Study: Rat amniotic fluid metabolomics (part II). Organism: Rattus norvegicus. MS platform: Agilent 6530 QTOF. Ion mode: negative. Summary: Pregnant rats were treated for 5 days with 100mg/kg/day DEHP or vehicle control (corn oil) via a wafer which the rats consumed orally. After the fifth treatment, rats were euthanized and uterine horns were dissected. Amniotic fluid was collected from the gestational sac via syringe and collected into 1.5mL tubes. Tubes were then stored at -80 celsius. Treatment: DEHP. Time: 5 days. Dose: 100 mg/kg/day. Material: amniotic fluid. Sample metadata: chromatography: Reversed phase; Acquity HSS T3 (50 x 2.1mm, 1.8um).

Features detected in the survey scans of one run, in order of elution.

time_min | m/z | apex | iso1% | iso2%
0.70 | 982.990 | 1.8e3 | - | -
0.70 | 57.036 | 1.4e3 | - | -
0.70 | 358.036 | 1.3e3 | - | -
0.70 | 132.870 | 1.1e3 | - | -
0.70 | 193.815 | 4.6e3 | - | -
0.70 | 301.021 | 3.3e3 | - | -
0.70 | 402.990 | 3.2e3 | - | -
0.70 | 410.858 | 3.0e3 | - | -
0.70 | 286.933 | 2.9e3 | - | -
0.70 | 426.011 | 2.6e3 | - | -
0.70 | 444.837 | 2.4e3 | - | -
0.70 | 344.890 | 2.2e3 | - | -
0.70 | 350.901 | 2.1e3 | - | -
0.70 | 466.820 | 2.0e3 | - | -
0.70 | 410.032 | 1.7e3 | - | -
0.70 | 460.948 | 1.6e3 | - | -
0.70 | 319.030 | 1.6e3 | - | -
0.70 | 199.931 | 1.2e3 | - | -
0.70 | 584.737 | 1.1e3 | - | -
0.71 | 213.000 | 4.4e3 | - | -
0.71 | 564.911 | 4.3e3 | - | -
0.71 | 315.885 | 4.1e3 | - | -
0.71 | 446.833 | 3.6e3 | - | -
0.71 | 404.024 | 3.2e3 | - | -
0.71 | 408.861 | 3.0e3 | - | -
0.71 | 381.007 | 3.0e3 | - | -
0.71 | 468.817 | 2.6e3 | - | -
0.71 | 279.909 | 2.6e3 | - | -
0.71 | 586.892 | 2.3e3 | - | -
0.71 | 351.864 | 2.1e3 | - | -
0.71 | 388.050 | 2.1e3 | - | -
0.71 | 421.001 | 2.0e3 | - | -
0.71 | 526.775 | 2.0e3 | - | -
0.71 | 353.859 | 1.8e3 | - | -
0.71 | 588.889 | 1.6e3 | - | -
0.71 | 764.923 | 1.6e3 | - | -
0.71 | 522.925 | 1.5e3 | - | -
0.71 | 73.041 | 1.4e3 | - | -
0.71 | 470.822 | 1.4e3 | - | -
0.71 | 411.018 | 1.4e3 | - | -
0.71 | 409.060 | 1.2e3 | - | -
0.71 | 622.868 | 1.2e3 | - | -
0.71 | 704.810 | 1.2e3 | - | -
0.71 | 624.863 | 1.1e3 | - | -
0.71 | 432.998 | 9.8e2 | - | -
0.72 | 303.001 | 2.7e3 | - | -
0.72 | 371.019 | 1.9e3 | - | -
0.72 | 474.031 | 1.7e3 | - | -
0.72 | 524.777 | 1.4e3 | - | -
0.72 | 412.881 | 1.1e3 | - | -
0.72 | 288.930 | 1.1e3 | - | -
0.72 | 118.997 | 1.0e3 | - | -
0.72 | 586.735 | 9.5e2 | - | -
0.72 | 384.941 | 9.4e2 | - | -
0.73 | 310.967 | 4.6e3 | - | -
0.73 | 382.944 | 1.5e3 | - | -
0.73 | 259.005 | 1.5e3 | - | -
0.73 | 333.045 | 1.1e3 | - | -
0.74 | 282.006 | 3.4e3 | - | -
0.74 | 204.012 | 1.3e3 | - | -
0.74 | 354.928 | 1.3e3 | - | -
0.74 | 317.012 | 1.1e3 | - | -
0.74 | 148.940 | 1.0e3 | - | -
0.74 | 153.868 | 9.4e2 | - | -
0.75 | 212.994 | 2.3e3 | - | -
0.75 | 151.005 | 1.7e3 | - | -
0.75 | 278.829 | 1.1e3 | - | -
0.75 | 284.843 | 9.8e2 | - | -
0.75 | 225.060 | 4.7e3 | 13 | -
0.75 | 184.019 | 2.8e3 | - | -
0.75 | 205.838 | 1.9e3 | - | -
0.75 | 102.956 | 1.7e3 | - | -
0.75 | 207.837 | 1.6e3 | - | -
0.75 | 339.964 | 1.3e3 | - | -
0.75 | 201.985 | 1.2e3 | - | -
0.75 | 286.847 | 1.2e3 | - | -
0.75 | 294.818 | 1.1e3 | - | -
0.75 | 292.817 | 9.9e2 | - | -
0.75 | 160.912 | 9.4e2 | - | -
0.76 | 192.987 | 4.7e3 | - | -
0.76 | 206.001 | 3.6e3 | - | -
0.76 | 88.983 | 1.8e3 | - | -
0.76 | 156.913 | 1.7e3 | - | -
0.76 | 234.859 | 1.6e3 | - | -
0.76 | 160.959 | 1.5e3 | - | -
0.76 | 186.977 | 1.5e3 | - | -
0.76 | 207.998 | 1.4e3 | - | -
0.76 | 162.971 | 1.3e3 | - | -
0.76 | 293.053 | 1.1e3 | - | -
0.76 | 255.821 | 9.4e2 | - | -
0.77 | 154.917 | 3.2e3 | - | -
0.77 | 212.867 | 1.6e3 | - | -
0.77 | 283.067 | 1.5e3 | - | -
0.77 | 156.915 | 1.4e3 | - | -
0.78 | 215.885 | 4.5e3 | - | -
0.78 | 223.972 | 3.8e3 | - | -
0.78 | 103.004 | 2.4e3 | - | -
0.78 | 122.024 | 1.9e3 | - | -
0.78 | 212.958 | 1.5e3 | - | -
0.78 | 236.855 | 1.2e3 | - | -
